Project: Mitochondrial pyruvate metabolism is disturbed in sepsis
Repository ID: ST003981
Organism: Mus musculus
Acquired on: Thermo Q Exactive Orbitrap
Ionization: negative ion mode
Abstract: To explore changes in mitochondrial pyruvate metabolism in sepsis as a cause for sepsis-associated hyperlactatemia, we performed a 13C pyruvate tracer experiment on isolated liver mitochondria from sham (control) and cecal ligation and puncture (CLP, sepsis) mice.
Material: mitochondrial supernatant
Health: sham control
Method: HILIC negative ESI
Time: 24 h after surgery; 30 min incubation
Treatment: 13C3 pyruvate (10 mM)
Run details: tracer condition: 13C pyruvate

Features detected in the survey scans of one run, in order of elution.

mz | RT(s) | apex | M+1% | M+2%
283.137 | 1403 | 5.7e5 | - | -
314.196 | 1404 | 2.5e6 | - | -
301.212 | 1404 | 1.6e6 | - | -
372.201 | 1404 | 1.0e6 | - | -
373.232 | 1404 | 3.4e5 | - | -
210.113 | 1404 | 6.1e6 | 12 | -
180.103 | 1405 | 2.3e6 | - | -
241.191 | 1406 | 1.0e6 | - | -
185.118 | 1406 | 8.8e5 | - | -
338.268 | 1406 | 3.8e5 | - | -
300.144 | 1407 | 1.0e6 | - | -
315.199 | 1407 | 4.3e5 | - | -
313.183 | 1407 | 3.3e5 | - | -
226.150 | 1407 | 6.2e5 | - | -
99.009 | 1409 | 9.3e5 | - | -
297.180 | 1409 | 5.7e5 | - | -
244.154 | 1409 | 5.1e6 | - | -
283.103 | 1409 | 2.4e6 | - | -
258.170 | 1409 | 1.0e6 | - | -
140.080 | 1409 | 4.7e5 | - | -
298.164 | 1410 | 1.6e6 | 20 | -
198.088 | 1411 | 7.7e5 | - | -
245.158 | 1412 | 6.8e5 | - | -
212.137 | 1413 | 2.6e6 | - | -
282.206 | 1413 | 1.4e6 | - | -
116.928 | 1414 | 1.0e7 | - | -
139.076 | 1414 | 5.3e6 | - | -
215.128 | 1414 | 4.8e6 | 12 | -
339.299 | 1414 | 1.3e6 | 25 | -
342.226 | 1414 | 9.8e5 | - | -
251.115 | 1414 | 8.7e5 | - | -
221.129 | 1414 | 4.0e5 | - | -
225.160 | 1414 | 3.2e5 | - | -
345.274 | 1414 | 3.1e5 | - | -
343.258 | 1414 | 2.6e6 | - | -
379.295 | 1414 | 1.2e6 | 24 | -
99.009 | 1415 | 8.8e5 | - | -
283.238 | 1415 | 8.6e5 | - | -
359.253 | 1415 | 3.6e5 | - | -
196.098 | 1416 | 2.1e6 | - | -
137.061 | 1416 | 3.3e5 | - | -
206.118 | 1416 | 3.4e6 | 12 | -
329.206 | 1416 | 6.1e5 | - | -
334.177 | 1416 | 3.5e5 | - | -
356.169 | 1419 | 3.1e5 | - | -
199.097 | 1420 | 8.6e5 | - | -
212.165 | 1420 | 8.7e6 | - | -
127.113 | 1420 | 1.7e6 | - | -
238.108 | 1420 | 1.1e6 | - | -
313.248 | 1421 | 3.4e5 | - | -
267.178 | 1422 | 2.3e6 | - | -
324.144 | 1422 | 3.1e5 | - | -
213.168 | 1422 | 1.2e6 | - | -
265.131 | 1423 | 3.7e5 | - | -
323.196 | 1423 | 3.2e5 | - | -
316.167 | 1423 | 8.2e5 | - | -
332.162 | 1423 | 4.6e5 | - | -
385.269 | 1423 | 4.2e5 | - | -
343.185 | 1424 | 7.8e5 | - | -
223.082 | 1424 | 1.1e6 | - | -
252.087 | 1424 | 6.0e5 | - | -
344.261 | 1425 | 4.8e5 | - | -
271.129 | 1425 | 3.3e5 | - | -
226.150 | 1426 | 3.3e5 | - | -
168.139 | 1426 | 1.1e6 | - | -
273.181 | 1426 | 3.8e5 | - | -
283.165 | 1426 | 3.3e5 | - | -
358.185 | 1426 | 3.3e5 | - | -
224.165 | 1427 | 1.6e6 | 17 | -
295.201 | 1427 | 7.9e5 | - | -
324.180 | 1427 | 4.0e5 | - | -
322.164 | 1427 | 3.6e5 | - | -
355.222 | 1427 | 4.0e5 | - | -
357.274 | 1427 | 3.2e5 | - | -
220.097 | 1428 | 2.1e6 | 15 | -
264.123 | 1428 | 1.6e6 | 14 | -
208.097 | 1428 | 6.8e5 | - | -
399.321 | 1428 | 4.5e6 | - | -
385.305 | 1428 | 3.3e5 | - | -
411.321 | 1430 | 1.2e6 | 31 | -
253.155 | 1430 | 3.2e6 | 15 | -
99.009 | 1430 | 8.7e5 | - | -
510.328 | 1430 | 3.3e5 | - | -
141.092 | 1431 | 1.1e7 | 9 | -
270.134 | 1431 | 6.6e6 | 15 | -
207.150 | 1431 | 2.9e6 | 13 | -
184.098 | 1431 | 2.1e6 | 9 | -
274.129 | 1431 | 1.3e6 | - | -
400.325 | 1431 | 1.1e6 | - | -
300.180 | 1431 | 9.9e6 | - | -
375.277 | 1431 | 4.5e5 | - | -
467.312 | 1431 | 4.4e5 | - | -
206.155 | 1431 | 4.1e5 | - | -
343.222 | 1431 | 4.1e5 | - | -
276.136 | 1432 | 5.1e5 | - | -
327.227 | 1433 | 3.8e5 | - | -
123.081 | 1433 | 1.5e6 | - | -
225.113 | 1433 | 6.1e5 | - | -
301.183 | 1434 | 1.6e6 | - | -
260.149 | 1434 | 5.8e6 | 13 | -
222.149 | 1434 | 2.8e6 | - | -
213.113 | 1435 | 7.0e6 | 11 | -
209.067 | 1435 | 4.0e6 | - | -
169.123 | 1435 | 1.2e6 | - | -
285.253 | 1435 | 6.3e5 | - | -
242.175 | 1435 | 8.8e6 | 14 | -
287.196 | 1435 | 9.3e5 | - | -
181.123 | 1435 | 4.6e5 | - | -
313.212 | 1436 | 3.1e6 | 18 | -
242.130 | 1436 | 1.2e6 | - | -
99.009 | 1436 | 9.9e5 | - | -
327.263 | 1437 | 1.1e6 | - | -
299.232 | 1437 | 7.7e5 | - | -
223.153 | 1437 | 3.8e5 | - | -
242.132 | 1438 | 2.2e6 | - | -
272.149 | 1438 | 1.6e6 | - | -
242.151 | 1438 | 4.7e5 | - | -
216.132 | 1438 | 3.5e5 | - | -
192.139 | 1438 | 1.1e6 | - | -
471.307 | 1438 | 8.5e5 | 24 | -
582.449 | 1438 | 7.7e5 | - | -
241.155 | 1438 | 5.1e5 | - | -
486.326 | 1438 | 4.1e5 | - | -
225.095 | 1438 | 3.9e5 | - | -
316.138 | 1438 | 3.7e5 | - | -
243.170 | 1438 | 3.4e5 | - | -
515.297 | 1438 | 3.3e5 | - | -
483.307 | 1439 | 2.1e6 | 29 | -
197.137 | 1439 | 7.5e5 | - | -
264.123 | 1439 | 7.3e5 | - | -
497.286 | 1439 | 4.5e5 | - | -
487.302 | 1439 | 4.4e5 | - | -
525.318 | 1440 | 4.7e5 | - | -
481.291 | 1441 | 4.2e5 | - | -
570.412 | 1441 | 3.2e5 | - | -
196.134 | 1441 | 5.7e6 | - | -
342.063 | 1441 | 5.0e6 | 7 | -
244.145 | 1441 | 3.3e6 | - | -
270.087 | 1441 | 1.4e6 | - | -
152.144 | 1441 | 5.2e5 | - | -
483.270 | 1442 | 6.5e5 | - | -
253.191 | 1442 | 6.4e5 | - | -
97.066 | 1442 | 5.0e5 | - | -
242.134 | 1442 | 2.8e6 | - | -
487.292 | 1442 | 6.3e5 | - | -
356.261 | 1442 | 3.5e5 | - | -
140.108 | 1443 | 1.5e6 | - | -
354.190 | 1443 | 1.3e6 | - | -
557.344 | 1443 | 9.3e5 | 30 | -
295.237 | 1443 | 3.2e5 | - | -
324.141 | 1443 | 1.7e6 | 19 | -
114.092 | 1443 | 1.4e6 | - | -
486.289 | 1444 | 4.4e6 | - | -
452.213 | 1444 | 3.5e6 | 18 | 8
224.092 | 1444 | 2.4e6 | - | -
198.150 | 1444 | 2.2e6 | 14 | -
537.318 | 1444 | 1.6e6 | - | -
355.258 | 1444 | 1.5e6 | - | -
243.136 | 1444 | 1.3e6 | - | -
507.268 | 1444 | 7.7e5 | - | -
596.428 | 1445 | 3.8e5 | - | -
338.126 | 1445 | 5.1e5 | - | -
330.146 | 1445 | 3.9e5 | - | -
513.354 | 1446 | 1.2e6 | 30 | -
274.201 | 1446 | 2.2e6 | 15 | -
305.134 | 1446 | 7.7e5 | - | -
343.066 | 1446 | 4.9e5 | - | -
538.321 | 1446 | 4.8e5 | - | -
380.246 | 1446 | 3.4e5 | - | -
269.194 | 1446 | 3.2e5 | - | -
242.132 | 1447 | 3.1e6 | - | -
330.227 | 1447 | 2.1e6 | - | -
270.206 | 1447 | 1.8e6 | 17 | -
247.154 | 1447 | 4.5e5 | - | -
355.193 | 1447 | 3.1e5 | - | -
245.146 | 1447 | 4.5e5 | - | -
270.090 | 1448 | 1.3e6 | - | -
527.333 | 1448 | 7.0e5 | - | -
251.131 | 1448 | 5.3e5 | - | -
413.301 | 1449 | 3.9e5 | - | -
199.108 | 1449 | 3.8e5 | - | -
331.230 | 1449 | 3.6e5 | - | -
494.333 | 1449 | 3.4e5 | - | -
152.072 | 1449 | 3.1e5 | - | -
73.029 | 1450 | 4.6e6 | - | -
324.191 | 1450 | 6.8e5 | - | -
167.071 | 1451 | 3.6e5 | - | -
271.084 | 1451 | 1.0e6 | - | -
302.196 | 1452 | 2.0e6 | 19 | -
281.186 | 1452 | 1.3e6 | - | -
345.274 | 1452 | 3.1e5 | - | -
344.169 | 1453 | 5.0e5 | - | -
555.329 | 1453 | 4.5e5 | - | -
210.066 | 1453 | 4.0e5 | - | -
102.932 | 1453 | 3.5e5 | - | -
185.129 | 1453 | 3.3e5 | - | -
226.137 | 1454 | 2.1e6 | - | -
437.221 | 1454 | 9.1e5 | - | -
270.170 | 1454 | 3.4e6 | - | -
521.323 | 1454 | 1.6e6 | 31 | -
497.359 | 1454 | 1.2e6 | 32 | -
242.134 | 1454 | 8.1e5 | - | -
468.315 | 1454 | 4.6e5 | - | -
456.314 | 1454 | 4.3e5 | - | -
541.349 | 1455 | 1.2e6 | 32 | -
327.227 | 1455 | 3.1e5 | - | -
297.180 | 1455 | 2.0e6 | 17 | -
438.215 | 1455 | 5.2e5 | - | -
450.234 | 1455 | 5.1e5 | - | -
126.129 | 1456 | 2.1e6 | - | -
467.312 | 1456 | 1.6e6 | - | -
199.134 | 1456 | 1.3e6 | - | -
226.135 | 1456 | 1.2e6 | - | -
226.131 | 1456 | 6.8e5 | - | -
174.019 | 1456 | 3.8e5 | - | -
513.318 | 1456 | 3.7e5 | - | -
117.925 | 1456 | 3.1e5 | - | -
491.273 | 1457 | 1.4e6 | 26 | -
455.311 | 1457 | 1.2e6 | - | -
471.297 | 1457 | 4.7e5 | - | -
326.068 | 1457 | 2.0e6 | 12 | -
271.173 | 1457 | 5.9e5 | - | -
477.285 | 1457 | 5.1e5 | - | -
467.275 | 1457 | 4.1e5 | - | -
436.218 | 1458 | 7.6e6 | 15 | -
228.151 | 1458 | 5.8e6 | - | -
226.133 | 1458 | 1.1e6 | - | -
401.264 | 1458 | 4.1e5 | - | -
100.934 | 1458 | 1.0e7 | - | -
226.138 | 1458 | 5.8e6 | - | -
128.108 | 1458 | 4.0e6 | 9 | -
652.490 | 1458 | 1.3e6 | 41 | -
226.159 | 1458 | 8.0e5 | - | -
553.312 | 1458 | 6.3e5 | - | -
380.076 | 1458 | 4.3e5 | - | -
226.608 | 1458 | 3.8e5 | - | -
522.391 | 1458 | 3.3e5 | - | -
322.131 | 1459 | 1.3e6 | 20 | -
326.159 | 1459 | 9.1e5 | - | -
580.433 | 1459 | 4.8e5 | - | -
227.142 | 1459 | 3.3e6 | - | -
324.120 | 1459 | 9.0e5 | - | -
636.495 | 1459 | 4.1e5 | - | -
465.296 | 1459 | 3.5e5 | - | -
336.147 | 1459 | 3.4e5 | - | -
358.094 | 1459 | 3.1e5 | - | -
182.155 | 1460 | 2.8e6 | 13 | -
311.121 | 1460 | 9.9e5 | - | -
298.128 | 1460 | 3.4e5 | - | -
308.146 | 1461 | 4.8e6 | - | -
508.339 | 1461 | 9.2e5 | 34 | -
229.151 | 1461 | 7.1e5 | - | -
406.207 | 1461 | 5.8e5 | - | -
570.339 | 1461 | 3.8e5 | - | -
210.077 | 1461 | 3.4e5 | - | -
284.149 | 1461 | 2.0e6 | 16 | -
526.358 | 1461 | 6.9e5 | - | -
724.412 | 1461 | 6.8e5 | - | -
497.322 | 1461 | 6.0e5 | - | -
227.153 | 1461 | 5.8e5 | - | -
470.331 | 1461 | 3.9e5 | - | -
528.328 | 1461 | 3.6e5 | - | -
372.033 | 1461 | 3.3e5 | - | -
475.278 | 1462 | 1.1e7 | 24 | -
128.108 | 1462 | 3.8e6 | - | -
539.333 | 1462 | 1.4e6 | 35 | -
484.302 | 1462 | 3.6e5 | - | -
485.359 | 1462 | 3.1e5 | - | -
226.108 | 1462 | 9.7e5 | - | -
285.189 | 1462 | 3.2e5 | - | -
455.302 | 1463 | 3.8e6 | 13 | -
507.344 | 1463 | 1.1e6 | - | -
284.102 | 1463 | 7.6e5 | - | -
309.150 | 1463 | 7.2e5 | - | -
495.343 | 1463 | 6.4e5 | - | -
226.157 | 1463 | 6.1e5 | - | -
524.370 | 1463 | 5.2e5 | - | -
388.196 | 1463 | 4.6e5 | - | -
226.150 | 1463 | 4.4e6 | - | -
523.338 | 1463 | 1.5e6 | - | -
262.120 | 1463 | 1.5e6 | - | -
226.155 | 1463 | 9.0e5 | - | -
453.312 | 1463 | 7.6e5 | - | -
493.327 | 1463 | 7.6e5 | - | -
226.233 | 1463 | 6.0e5 | - | -
509.323 | 1463 | 5.4e5 | - | -
628.283 | 1463 | 5.1e5 | - | -
289.139 | 1463 | 4.1e5 | - | -
229.154 | 1463 | 3.9e5 | - | -
725.415 | 1463 | 3.7e5 | - | -
170.122 | 1463 | 3.3e5 | - | -
226.179 | 1464 | 8.6e5 | - | -
453.309 | 1464 | 6.0e5 | - | -
96.960 | 1464 | 5.8e5 | - | -
429.259 | 1464 | 3.9e5 | - | -
453.317 | 1464 | 3.4e5 | - | -
427.280 | 1464 | 3.3e5 | - | -
552.365 | 1464 | 3.2e5 | - | -
358.058 | 1464 | 3.2e5 | - | -
226.054 | 1465 | 1.0e6 | - | -
228.145 | 1465 | 4.0e5 | - | -
468.307 | 1465 | 3.3e5 | - | -
213.074 | 1465 | 3.3e5 | - | -
226.163 | 1465 | 3.3e5 | - | -
226.153 | 1466 | 1.4e6 | - | -
264.118 | 1466 | 4.9e5 | - | -
524.342 | 1466 | 4.6e5 | - | -
342.154 | 1466 | 4.3e5 | - | -
112.002 | 1466 | 3.2e5 | - | -
368.170 | 1466 | 3.1e5 | - | -
116.928 | 1466 | 1.0e7 | - | -
226.181 | 1466 | 6.3e5 | - | -
538.349 | 1466 | 3.9e5 | - | -
507.268 | 1466 | 3.6e5 | - | -
187.061 | 1466 | 3.5e5 | - | -
219.050 | 1466 | 3.2e5 | - | -
273.144 | 1467 | 3.1e5 | - | -
258.133 | 1467 | 9.1e6 | 12 | -
200.129 | 1467 | 3.6e6 | - | -
512.334 | 1467 | 1.6e6 | 38 | -
540.365 | 1467 | 4.5e5 | - | -
286.265 | 1467 | 3.5e5 | - | -
226.140 | 1468 | 3.1e6 | - | -
522.354 | 1468 | 3.1e5 | - | -
226.151 | 1469 | 3.6e6 | - | -
299.196 | 1469 | 4.3e5 | - | -
102.028 | 1471 | 4.4e5 | - | -
102.056 | 1471 | 3.3e5 | - | -
301.175 | 1471 | 5.0e5 | - | -
213.132 | 1472 | 3.3e5 | - | -
285.181 | 1473 | 1.5e6 | - | -
481.328 | 1473 | 5.6e5 | - | -
243.123 | 1473 | 4.4e5 | - | -
345.201 | 1473 | 3.9e5 | - | -
310.125 | 1473 | 3.8e5 | - | -
525.354 | 1473 | 2.3e6 | - | -
213.168 | 1473 | 7.9e5 | - | -
201.132 | 1473 | 4.7e5 | - | -
309.217 | 1474 | 3.3e5 | - | -
267.170 | 1475 | 4.7e5 | - | -
327.191 | 1475 | 7.0e5 | - | -
574.386 | 1476 | 9.0e5 | 41 | -
359.224 | 1476 | 3.6e5 | - | -
283.201 | 1478 | 4.9e5 | - | -
239.148 | 1478 | 3.1e5 | - | -
219.050 | 1478 | 3.1e5 | - | -
312.126 | 1478 | 1.4e6 | - | -
510.363 | 1478 | 4.0e5 | - | -
265.131 | 1478 | 3.3e5 | - | -
370.258 | 1479 | 5.5e5 | - | -
225.132 | 1479 | 4.2e5 | - | -
197.118 | 1480 | 1.9e6 | - | -
251.176 | 1480 | 5.5e5 | - | -
143.127 | 1480 | 4.6e5 | - | -
208.097 | 1480 | 3.9e5 | - | -
310.164 | 1481 | 3.2e6 | - | -
509.359 | 1481 | 1.3e6 | - | -
226.140 | 1481 | 8.0e5 | - | -
175.061 | 1481 | 3.3e5 | - | -
385.269 | 1481 | 7.2e5 | - | -
142.124 | 1482 | 5.1e6 | - | -
339.299 | 1482 | 4.5e6 | 23 | -
566.454 | 1482 | 2.6e6 | 34 | -
258.170 | 1482 | 2.5e6 | - | -
328.175 | 1482 | 1.0e6 | - | -
330.190 | 1482 | 7.1e5 | - | -
340.283 | 1482 | 3.9e5 | - | -
267.142 | 1482 | 3.6e5 | - | -
267.178 | 1482 | 1.5e6 | - | -
270.206 | 1482 | 1.5e6 | 16 | -
320.162 | 1482 | 1.2e6 | - | -
292.154 | 1482 | 1.0e6 | - | -
301.248 | 1482 | 7.0e5 | - | -
338.268 | 1482 | 6.9e5 | - | -
357.310 | 1482 | 3.5e5 | - | -
367.295 | 1482 | 3.1e5 | - | -
240.123 | 1483 | 3.7e6 | - | -
511.339 | 1483 | 3.2e6 | 30 | -
311.168 | 1483 | 6.0e5 | - | -
344.206 | 1483 | 5.2e6 | - | -
167.071 | 1483 | 6.2e5 | - | -
331.230 | 1483 | 3.6e5 | - | -
341.279 | 1484 | 3.5e5 | - | -
181.123 | 1484 | 3.4e5 | - | -
278.138 | 1484 | 3.2e5 | - | -
234.113 | 1485 | 5.7e5 | - | -
191.107 | 1485 | 4.9e5 | - | -
241.127 | 1485 | 4.9e5 | - | -
259.173 | 1485 | 4.0e5 | - | -
185.137 | 1485 | 3.8e5 | - | -
371.189 | 1485 | 3.3e5 | - | -
454.280 | 1485 | 3.2e5 | - | -
348.156 | 1485 | 3.1e5 | - | -
140.144 | 1485 | 3.1e5 | - | -
242.175 | 1485 | 6.9e6 | 15 | -
345.209 | 1485 | 9.6e5 | - | -
225.160 | 1485 | 6.2e5 | - | -
250.108 | 1485 | 4.3e5 | - | -
322.159 | 1485 | 4.0e5 | - | -
370.185 | 1487 | 1.6e6 | - | -
